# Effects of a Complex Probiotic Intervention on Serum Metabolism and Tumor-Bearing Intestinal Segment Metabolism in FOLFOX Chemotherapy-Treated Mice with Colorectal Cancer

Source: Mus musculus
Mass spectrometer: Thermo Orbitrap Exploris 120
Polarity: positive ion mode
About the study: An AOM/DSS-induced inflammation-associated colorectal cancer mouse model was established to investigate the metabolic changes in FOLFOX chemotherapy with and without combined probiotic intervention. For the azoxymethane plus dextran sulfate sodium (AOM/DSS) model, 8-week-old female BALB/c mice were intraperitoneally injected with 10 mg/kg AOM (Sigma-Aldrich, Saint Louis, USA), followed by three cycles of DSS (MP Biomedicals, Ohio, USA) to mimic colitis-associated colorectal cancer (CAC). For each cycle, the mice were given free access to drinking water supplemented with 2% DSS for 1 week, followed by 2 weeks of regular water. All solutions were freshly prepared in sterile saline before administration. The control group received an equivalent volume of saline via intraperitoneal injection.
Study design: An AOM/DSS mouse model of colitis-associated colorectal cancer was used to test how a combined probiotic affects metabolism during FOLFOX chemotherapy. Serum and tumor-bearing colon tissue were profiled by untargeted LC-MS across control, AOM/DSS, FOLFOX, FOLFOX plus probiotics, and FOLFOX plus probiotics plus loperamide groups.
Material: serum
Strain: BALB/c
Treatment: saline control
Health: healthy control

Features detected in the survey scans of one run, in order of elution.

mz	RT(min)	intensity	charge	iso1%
98.035	2.80	3.9e5	-	-
191.039	2.80	3.8e5	-	-
380.108	2.80	3.7e5	-	-
294.068	2.80	3.6e5	-	-
600.094	2.80	3.6e5	-	-
459.102	2.80	3.4e5	-	-
151.039	2.80	3.2e5	-	-
348.078	2.80	2.8e5	-	-
307.062	2.80	2.4e5	-	-
587.131	2.80	2.3e5	-	-
528.141	2.80	2.3e5	-	-
301.061	2.80	2.2e5	-	-
143.019	2.80	2.0e5	-	-
184.003	2.80	2.0e5	-	-
300.024	2.80	2.0e5	-	-
422.056	2.80	1.9e5	-	-
323.083	2.80	1.8e5	-	-
265.592	2.80	1.8e5	-	-
184.046	2.80	1.7e5	-	-
421.028	2.80	1.6e5	-	-
265.058	2.80	1.5e5	-	-
438.034	2.80	1.4e5	-	-
296.021	2.80	1.4e5	-	-
174.055	2.80	1.4e5	-	-
292.051	2.80	1.3e5	-	-
403.105	2.80	1.3e5	-	-
342.035	2.80	1.3e5	-	-
339.060	2.80	1.3e5	-	-
396.077	2.80	1.3e5	-	-
604.090	2.80	1.2e5	-	-
264.145	2.80	1.2e5	-	-
439.074	2.80	1.2e5	-	-
111.092	2.80	1.1e5	-	-
182.032	2.80	1.1e5	-	-
178.071	2.80	1.0e5	-	-
291.033	2.80	9.2e4	-	-
113.046	2.80	7.6e4	-	-
431.164	2.80	6.7e4	-	-
284.029	2.80	6.0e4	-	-
435.058	2.81	1.4e6	1	13
383.116	2.81	1.4e6	1	13
279.039	2.81	1.4e6	1	19
282.013	2.81	1.2e6	-	-
122.081	2.81	8.1e5	-	-
245.150	2.81	4.0e5	-	-
200.546	2.81	3.5e5	-	-
399.080	2.81	2.8e5	-	-
158.996	2.81	2.2e5	-	-
239.017	2.81	2.0e5	-	-
107.049	2.81	1.6e5	-	-
393.106	2.81	1.4e5	-	-
364.054	2.81	1.4e5	-	-
187.079	2.81	9.0e4	-	-
166.098	2.81	8.2e4	-	-
168.064	2.81	6.8e4	-	-
238.191	2.81	6.3e4	-	-
274.570	2.82	8.0e5	-	-
117.102	2.82	2.8e5	-	-
212.114	2.82	2.6e5	-	-
229.155	2.82	1.3e5	-	-
302.064	2.82	1.2e5	-	-
360.127	2.82	8.8e4	-	-
287.093	2.82	6.6e4	-	-
216.134	2.82	6.5e4	-	-
277.089	2.83	2.1e6	-	-
552.330	2.83	1.2e6	-	-
259.115	2.83	9.9e5	-	-
278.076	2.83	8.9e5	-	-
256.094	2.83	6.0e5	1	12
293.063	2.83	5.7e5	-	-
102.055	2.83	5.3e5	-	-
111.017	2.83	4.2e5	-	-
232.049	2.83	4.0e5	-	-
294.050	2.83	3.1e5	-	-
275.089	2.83	2.9e5	-	-
103.087	2.83	1.7e5	-	-
163.050	2.83	1.6e5	-	-
302.084	2.83	1.6e5	-	-
87.026	2.83	1.5e5	-	-
315.087	2.83	8.9e4	-	-
87.055	2.83	8.4e4	-	-
161.129	2.83	7.0e4	-	-
524.096	2.84	5.4e5	1	53
262.552	2.84	4.1e5	-	-
348.134	2.84	3.4e5	-	-
151.058	2.84	2.7e5	-	-
319.103	2.84	2.4e5	-	-
264.062	2.84	2.1e5	-	-
279.093	2.84	9.2e4	-	-
318.059	2.84	9.2e4	-	-
99.055	2.84	7.5e4	-	-
148.097	2.85	1.7e6	-	-
249.085	2.85	2.8e5	-	-
74.060	2.85	1.2e5	-	-
225.207	2.85	8.5e4	-	-
309.166	2.85	8.3e4	-	-
221.092	2.86	1.5e6	1	12
239.100	2.86	6.9e5	-	-
297.120	2.86	3.4e5	-	-
184.073	2.86	3.2e5	-	-
84.044	2.86	1.7e5	-	-
895.582	2.86	1.2e5	-	-
855.079	2.86	1.1e5	-	-
170.092	2.86	7.6e4	-	-
751.095	2.87	2.5e6	1	20
523.049	2.87	2.5e6	1	15
376.051	2.87	2.1e6	-	-
398.033	2.87	2.1e6	-	-
163.978	2.87	1.8e6	-	-
876.110	2.87	1.6e6	1	29
108.011	2.87	1.5e6	-	-
127.021	2.87	8.3e5	-	-
585.555	2.87	8.1e5	1	52
648.061	2.87	8.1e5	1	33
1018.152	2.87	7.5e5	-	-
593.539	2.87	5.3e5	2	45
656.046	2.87	4.9e5	1	55
718.554	2.87	4.6e5	1	61
1023.105	2.87	4.6e5	1	56
204.995	2.87	4.6e5	-	-
710.568	2.87	4.3e5	1	58
218.092	2.87	4.1e5	-	-
771.068	2.87	3.8e5	1	48
127.019	2.87	3.5e5	-	-
898.086	2.87	3.3e5	1	80
895.083	2.87	3.1e5	1	89
168.077	2.87	3.1e5	-	-
832.577	2.87	3.0e5	1	72
273.018	2.87	3.0e5	-	-
781.061	2.87	2.9e5	2	65
586.056	2.87	2.7e5	-	-
236.103	2.87	2.6e5	-	-
219.076	2.87	2.4e5	-	-
957.591	2.87	2.2e5	1	85
541.016	2.87	2.2e5	-	-
887.097	2.87	2.2e5	1	69
150.000	2.87	2.2e5	-	-
234.087	2.87	2.2e5	-	-
237.087	2.87	2.1e5	-	-
843.569	2.87	2.1e5	1	86
524.371	2.87	1.9e5	-	-
708.063	2.87	1.9e5	1	59
1022.093	2.87	1.9e5	-	-
242.078	2.87	1.8e5	-	-
189.018	2.87	1.7e5	-	-
719.051	2.87	1.7e5	-	-
835.582	2.87	1.6e5	-	-
711.069	2.87	1.6e5	-	-
235.071	2.87	1.5e5	-	-
777.068	2.87	1.4e5	-	-
968.583	2.87	1.3e5	1	88
136.062	2.87	1.3e5	-	-
1039.078	2.87	1.3e5	-	-
961.594	2.87	1.3e5	-	-
960.595	2.87	1.3e5	-	-
906.075	2.87	1.3e5	-	-
813.409	2.87	1.2e5	-	-
223.006	2.87	1.1e5	-	-
825.091	2.87	1.1e5	-	-
703.575	2.87	1.1e5	-	-
1085.610	2.87	9.9e4	-	-
207.028	2.87	9.3e4	-	-
139.988	2.87	7.5e4	-	-
143.118	2.88	8.0e5	-	-
156.077	2.88	5.3e5	-	-
770.069	2.88	4.3e5	2	50
249.098	2.88	3.6e5	-	-
255.134	2.88	2.4e5	-	-
237.123	2.88	2.3e5	-	-
190.082	2.88	2.2e5	-	-
824.591	2.88	2.2e5	-	-
266.075	2.88	2.2e5	-	-
825.590	2.88	2.2e5	-	-
1020.093	2.88	1.5e5	2	83
266.054	2.88	1.4e5	-	-
88.039	2.88	1.4e5	-	-
907.072	2.88	1.2e5	-	-
896.751	2.88	1.1e5	3	145
887.599	2.88	1.0e5	2	149
269.057	2.88	8.1e4	-	-
147.113	2.90	2.3e6	1	7
157.097	2.90	2.1e6	-	-
582.547	2.90	1.2e6	1	52
171.076	2.90	1.0e6	-	-
645.055	2.90	6.6e5	2	42
574.558	2.90	6.0e5	2	48
116.071	2.90	5.8e5	-	-
707.562	2.90	5.6e5	1	59
162.076	2.90	4.9e5	-	-
575.557	2.90	4.1e5	-	-
637.069	2.90	4.1e5	1	54
646.053	2.90	4.0e5	-	-
168.044	2.90	3.9e5	-	-
699.575	2.90	3.6e5	2	51
583.048	2.90	3.5e5	-	-
101.071	2.90	3.1e5	-	-
762.082	2.90	3.0e5	1	66
700.574	2.90	2.7e5	-	-
168.066	2.90	2.2e5	-	-
145.097	2.90	2.0e5	-	-
